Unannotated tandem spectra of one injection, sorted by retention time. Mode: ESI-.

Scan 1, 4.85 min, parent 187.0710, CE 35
**Abundant (> 30 %)** 58.0284	125.0706	127.0497	145.0604	187.0715
**Less abundant (10–30 %)** 101.0704	115.0192	128.0336	169.0607
**Low abundance (≤ 10 %)** 53.0374	59.0126	83.0601	84.0439	87.0072	98.0234	102.0547	109.0390	125.0954	126.0739	143.0699	143.0808	148.0422

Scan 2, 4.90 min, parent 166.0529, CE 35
**Abundant (> 30 %)** 79.9558	166.0529
**Low abundance (≤ 10 %)** 68.9943	80.9636

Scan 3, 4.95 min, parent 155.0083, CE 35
**Abundant (> 30 %)** 111.0185
**Less abundant (10–30 %)** 112.0218
**Low abundance (≤ 10 %)** 109.0393	110.9844	111.0494

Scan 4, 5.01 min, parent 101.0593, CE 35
**Abundant (> 30 %)** 56.9943	60.9916	101.0592
**Low abundance (≤ 10 %)** 57.0328	73.0279	99.0411

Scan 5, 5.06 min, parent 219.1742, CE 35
**Abundant (> 30 %)** 219.1744
**Low abundance (≤ 10 %)** 131.0448

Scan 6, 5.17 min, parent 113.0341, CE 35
**Abundant (> 30 %)** 68.9942	113.0341
**Less abundant (10–30 %)** 85.0281
**Low abundance (≤ 10 %)** 59.0532	76.9918

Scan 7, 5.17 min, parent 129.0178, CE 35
**Abundant (> 30 %)** 57.0331	58.9924	67.0174	68.9942
**Less abundant (10–30 %)** 85.0279
**Low abundance (≤ 10 %)** 68.0208	71.0123	77.9750	83.0123	129.0176

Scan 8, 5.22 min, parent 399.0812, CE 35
**Abundant (> 30 %)** 199.0364
**Less abundant (10–30 %)** 62.9626
**Low abundance (≤ 10 %)** 80.9730	198.9635

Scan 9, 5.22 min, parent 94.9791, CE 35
**Abundant (> 30 %)** 76.9685	94.9790
**Low abundance (≤ 10 %)** 77.9680

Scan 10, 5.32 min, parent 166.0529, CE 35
**Abundant (> 30 %)** 79.9558	166.0528
**Low abundance (≤ 10 %)** 68.9943	80.9636

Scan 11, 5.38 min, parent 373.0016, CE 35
**Abundant (> 30 %)** 199.0364
**Less abundant (10–30 %)** 62.9626	198.9536
**Low abundance (≤ 10 %)** 57.0331	80.9730	85.0280	111.0071	129.0178	199.0735	199.1060	216.9639

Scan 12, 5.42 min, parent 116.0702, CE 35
**Abundant (> 30 %)** 116.0702
**Low abundance (≤ 10 %)** 59.0124	60.9916	71.0122	72.9682	72.9914	73.0280	98.0231

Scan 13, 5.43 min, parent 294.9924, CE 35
**Abundant (> 30 %)** 111.0073	120.9755	138.9859	155.0141	188.9851	232.9922
**Less abundant (10–30 %)** 83.0124	129.0175	144.9949
**Low abundance (≤ 10 %)** 54.9184	70.9177	189.0014	214.9814	255.0201

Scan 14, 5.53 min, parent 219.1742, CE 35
**Abundant (> 30 %)** 219.1744
**Low abundance (≤ 10 %)** 84.0439	96.0441	110.0597

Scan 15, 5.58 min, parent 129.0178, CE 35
**Abundant (> 30 %)** 57.0332	67.0174
**Less abundant (10–30 %)** 58.9924	68.9942	85.0282
**Low abundance (≤ 10 %)** 55.0173	68.0208	71.0122	77.9301	83.0123	88.0835	117.1435	129.0177

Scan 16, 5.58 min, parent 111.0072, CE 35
**Abundant (> 30 %)** 68.9942
**Less abundant (10–30 %)** 72.9914	95.1658	106.4227
**Low abundance (≤ 10 %)** 52.5393	67.6092

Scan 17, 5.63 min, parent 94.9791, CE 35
**Abundant (> 30 %)** 76.9685	94.9791

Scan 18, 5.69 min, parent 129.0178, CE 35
**Abundant (> 30 %)** 88.0389
**Less abundant (10–30 %)** 70.0283	87.0436
**Low abundance (≤ 10 %)** 59.0125	67.0174	67.0700	75.8836	102.0181

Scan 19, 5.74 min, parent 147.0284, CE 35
**Abundant (> 30 %)** 133.0141
**Less abundant (10–30 %)** 59.0124	126.0298	131.0335
**Low abundance (≤ 10 %)** 66.0089	72.9917	85.0282	107.0350	108.0193

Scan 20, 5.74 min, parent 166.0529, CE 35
**Abundant (> 30 %)** 79.9558	166.0529
**Low abundance (≤ 10 %)** 68.9943	80.9636	122.9664

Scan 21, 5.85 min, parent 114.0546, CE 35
**Abundant (> 30 %)** 114.0545
**Low abundance (≤ 10 %)** 66.0334	71.0122	86.0231	112.0385

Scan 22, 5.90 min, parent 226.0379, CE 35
**Abundant (> 30 %)** 166.0165
**Less abundant (10–30 %)** 80.9636
**Low abundance (≤ 10 %)** 79.9557	112.9866	124.0058	136.0058	137.9853	165.9596	165.9874	166.0392	196.0269	226.0380

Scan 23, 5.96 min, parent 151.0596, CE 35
**Abundant (> 30 %)** 71.0124	78.9574	80.9636	89.0230	108.0440	144.9547
**Less abundant (10–30 %)** 69.0974	72.0156

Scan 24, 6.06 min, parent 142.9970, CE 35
**Abundant (> 30 %)** 56.9944	71.0123	115.0021
**Less abundant (10–30 %)** 59.0124	60.9917	74.9626	83.0484	87.0072	88.0388	100.9840	101.0590	102.0543	103.0494
**Low abundance (≤ 10 %)** 74.0232	99.0057	107.1416

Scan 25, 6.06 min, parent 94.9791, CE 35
**Abundant (> 30 %)** 76.9685	94.9790

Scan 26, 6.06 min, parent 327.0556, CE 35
**Abundant (> 30 %)** 135.0283
**Less abundant (10–30 %)** 75.0072
**Low abundance (≤ 10 %)** 117.0178	134.9848	135.0074	135.0659	166.0530

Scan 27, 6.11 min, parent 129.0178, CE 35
**Abundant (> 30 %)** 57.0331	58.9924	67.0174	68.9942
**Less abundant (10–30 %)** 85.0280
**Low abundance (≤ 10 %)** 52.9826	55.0174	60.9915	71.0124	78.0240	83.0124	129.0174

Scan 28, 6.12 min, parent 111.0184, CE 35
**Abundant (> 30 %)** 83.0123	111.0185
**Low abundance (≤ 10 %)** 53.9108	55.0175	71.0121	84.0159

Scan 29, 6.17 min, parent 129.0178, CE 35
**Abundant (> 30 %)** 88.0389	114.0180
**Less abundant (10–30 %)** 70.0282	72.9916	85.0278	86.0232
**Low abundance (≤ 10 %)** 59.0123	70.0083	87.0434	102.0178

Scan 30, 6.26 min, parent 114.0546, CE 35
**Abundant (> 30 %)** 114.0545
**Low abundance (≤ 10 %)** 66.0334	71.0123	76.1009	86.0229

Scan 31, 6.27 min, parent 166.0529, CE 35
**Abundant (> 30 %)** 79.9558	166.0528
**Less abundant (10–30 %)** 124.0137
**Low abundance (≤ 10 %)** 68.9942	79.9351	80.9636	96.0187	97.0025	122.0316	142.0244

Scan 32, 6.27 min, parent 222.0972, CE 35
**Abundant (> 30 %)** 60.9916	73.0280	101.0228
**Less abundant (10–30 %)** 59.0124	59.9838
**Low abundance (≤ 10 %)** 57.0331	71.0123	83.0124	87.0072	130.0494

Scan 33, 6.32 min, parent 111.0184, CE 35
**Abundant (> 30 %)** 66.0334	68.9942
**Less abundant (10–30 %)** 51.0657	75.8719	85.0279
**Low abundance (≤ 10 %)** 102.0918

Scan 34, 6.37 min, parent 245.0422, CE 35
**Abundant (> 30 %)** 78.9575	152.9944	171.0049	245.0421
**Low abundance (≤ 10 %)** 60.9916	96.9680	152.9481	152.9741	153.0203	153.0476

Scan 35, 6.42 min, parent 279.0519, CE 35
**Abundant (> 30 %)** 99.0072	161.0248	279.0520
**Less abundant (10–30 %)** 61.0087
**Low abundance (≤ 10 %)** 71.0122	73.0280	75.0072	87.0071	98.9831	99.0332	101.0036	117.0178	135.0284	143.0144	160.9641	161.0795	201.0199	217.0513	219.0302

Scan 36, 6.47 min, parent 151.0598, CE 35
**Abundant (> 30 %)** 78.1070	78.9576	92.0705	92.9263	94.9236	94.9788	119.9907	121.8902

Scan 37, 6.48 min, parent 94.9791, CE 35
**Abundant (> 30 %)** 76.9685	94.9790

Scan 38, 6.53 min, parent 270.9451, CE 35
**Abundant (> 30 %)** 78.9173
**Less abundant (10–30 %)** 135.0283
**Low abundance (≤ 10 %)** 75.0073	78.9376	89.0228

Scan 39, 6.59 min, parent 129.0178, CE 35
**Abundant (> 30 %)** 57.0331	58.9924	67.0174	68.9942	85.0280
**Less abundant (10–30 %)** 129.0171
**Low abundance (≤ 10 %)** 55.0175	71.0123	73.0286	74.0232	83.0123	86.0315	99.0069	117.1386

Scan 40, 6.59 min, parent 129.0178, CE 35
**Abundant (> 30 %)** 72.9918	74.0234	87.0437	87.0549

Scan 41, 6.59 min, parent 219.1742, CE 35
**Abundant (> 30 %)** 219.1744
**Low abundance (≤ 10 %)** 219.0784	219.1004	219.2594

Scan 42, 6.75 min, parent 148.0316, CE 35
**Abundant (> 30 %)** 56.3556	59.0125	71.0126	84.7127	87.0074	93.6930	107.6345	113.7990

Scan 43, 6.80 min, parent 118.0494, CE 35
**Abundant (> 30 %)** 72.0076	74.0232	118.0494
**Low abundance (≤ 10 %)** 75.0264

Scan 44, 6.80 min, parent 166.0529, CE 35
**Abundant (> 30 %)** 79.9558	166.0529
**Low abundance (≤ 10 %)** 68.9943	75.0072	76.0107	79.9356	80.9637	122.0309	124.0137

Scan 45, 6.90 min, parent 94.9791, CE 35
**Abundant (> 30 %)** 76.9685	94.9790

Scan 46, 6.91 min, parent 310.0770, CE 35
**Abundant (> 30 %)** 112.9865	118.0494	142.9969
**Less abundant (10–30 %)** 71.0124	72.0076	111.0073
**Low abundance (≤ 10 %)** 57.0331	59.0122	68.9967	72.9914	73.0280	74.0231	83.0122	85.0278	87.0073	89.0136	99.0072	112.9558	115.0023	118.0170	129.0183	173.0077

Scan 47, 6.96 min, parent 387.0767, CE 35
**Abundant (> 30 %)** 195.0497
**Less abundant (10–30 %)** 75.0072	177.0391
**Low abundance (≤ 10 %)** 59.0124	71.0124	85.0280	87.0072	89.0230	129.0178	159.0284	194.9824	195.1272

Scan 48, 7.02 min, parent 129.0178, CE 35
**Abundant (> 30 %)** 59.0124	87.0436	88.0389	89.0423
**Less abundant (10–30 %)** 85.0279	124.1572

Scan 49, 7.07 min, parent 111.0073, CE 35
**Abundant (> 30 %)** 68.9942
**Low abundance (≤ 10 %)** 72.9917	75.0593	94.9801

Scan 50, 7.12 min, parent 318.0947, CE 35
**Abundant (> 30 %)** 78.9575	124.9994	171.0049
**Less abundant (10–30 %)** 60.9916	96.9680	152.9944	182.0574	197.0207
**Low abundance (≤ 10 %)** 122.9837	124.0058	126.0017	150.9788	151.0152	167.0098	170.9501	170.9810	171.0683	179.0103	181.0257	226.0475	256.0943

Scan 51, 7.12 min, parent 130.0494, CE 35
**Abundant (> 30 %)** 88.0389	130.0494
**Less abundant (10–30 %)** 128.0338
**Low abundance (≤ 10 %)** 68.0490	71.0125	73.0280	84.0439	88.0187	88.0623	89.0420	112.0390

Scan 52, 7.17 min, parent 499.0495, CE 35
**Abundant (> 30 %)** 124.0058
**Low abundance (≤ 10 %)** 79.9556	123.9716	124.0453	249.0210

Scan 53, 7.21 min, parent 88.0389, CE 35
**Abundant (> 30 %)** 88.0389
**Low abundance (≤ 10 %)** 86.0230

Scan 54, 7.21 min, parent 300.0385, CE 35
**Abundant (> 30 %)** 124.0058
**Less abundant (10–30 %)** 115.0022	175.0233
**Low abundance (≤ 10 %)** 59.0124	71.0123	79.9557	87.0073	123.9659	124.0404

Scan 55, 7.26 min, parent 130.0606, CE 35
**Abundant (> 30 %)** 88.0389
**Low abundance (≤ 10 %)** 88.0172	88.0634	89.0422	114.0183	128.0338

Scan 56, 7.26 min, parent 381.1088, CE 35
**Abundant (> 30 %)** 124.0058
**Low abundance (≤ 10 %)** 79.9558	89.0230	124.0417

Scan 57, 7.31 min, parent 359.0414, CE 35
**Abundant (> 30 %)** 201.0199
**Less abundant (10–30 %)** 83.0123	95.0123	139.0021	175.0233
**Low abundance (≤ 10 %)** 61.0087	67.0174	71.0123	85.0280	101.0399	111.0073	111.0246	113.0229	115.0022	139.0185	157.0128	183.0092	200.0228	200.9390	219.0303	243.0309	359.0417

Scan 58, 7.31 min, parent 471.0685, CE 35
**Abundant (> 30 %)** 78.9575	96.9680	346.0547
**Less abundant (10–30 %)** 124.0058
**Low abundance (≤ 10 %)** 134.0455	138.9784	150.9787	192.9892	211.0001

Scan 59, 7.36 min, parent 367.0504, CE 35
**Abundant (> 30 %)** 87.0072	115.0021	175.0234
**Less abundant (10–30 %)** 71.0123	101.0228	129.0177
**Low abundance (≤ 10 %)** 57.0331	59.0123	72.9917	73.0279	75.0072	83.0122	85.0279	89.0229	111.0072	113.0230	114.9681	119.0336	147.0284	174.9595	175.0787	191.0176

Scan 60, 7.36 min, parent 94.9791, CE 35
**Abundant (> 30 %)** 76.9685	94.9790
**Low abundance (≤ 10 %)** 77.9681

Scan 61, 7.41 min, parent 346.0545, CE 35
**Abundant (> 30 %)** 78.9575	96.9681
**Less abundant (10–30 %)** 134.0456
**Low abundance (≤ 10 %)** 138.9785	150.9788	192.9892	211.0003	346.0551

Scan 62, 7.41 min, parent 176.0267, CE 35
**Abundant (> 30 %)** 87.0073	88.0106	115.0022	116.0055	176.0268
**Less abundant (10–30 %)** 59.0124	71.0124	72.0157	117.0065
**Low abundance (≤ 10 %)** 60.0158	72.9916	73.0165	73.0278	73.9950	74.0313	85.0278	86.0313	89.0115	112.9868	113.9899	115.9703	116.0376

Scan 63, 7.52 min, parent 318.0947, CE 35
**Abundant (> 30 %)** 78.9575	124.9995	171.0050
**Less abundant (10–30 %)** 60.9917	126.0018	152.9943	182.0569	197.0205
**Low abundance (≤ 10 %)** 96.1289	96.9680	122.9837	124.0060	150.9805	151.0137	167.0102	171.0270	181.0259	226.0477	256.0933	296.8161	303.7411

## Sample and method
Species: Mus musculus
Acquired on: Thermo Q Exactive Orbitrap
This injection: treatment: 13C-glucose infusion of dam for 3 hours; time: embryonic day 15; genotype: wild type dam; health: normal pregnancy (euglycemic); material: fetal brain
Data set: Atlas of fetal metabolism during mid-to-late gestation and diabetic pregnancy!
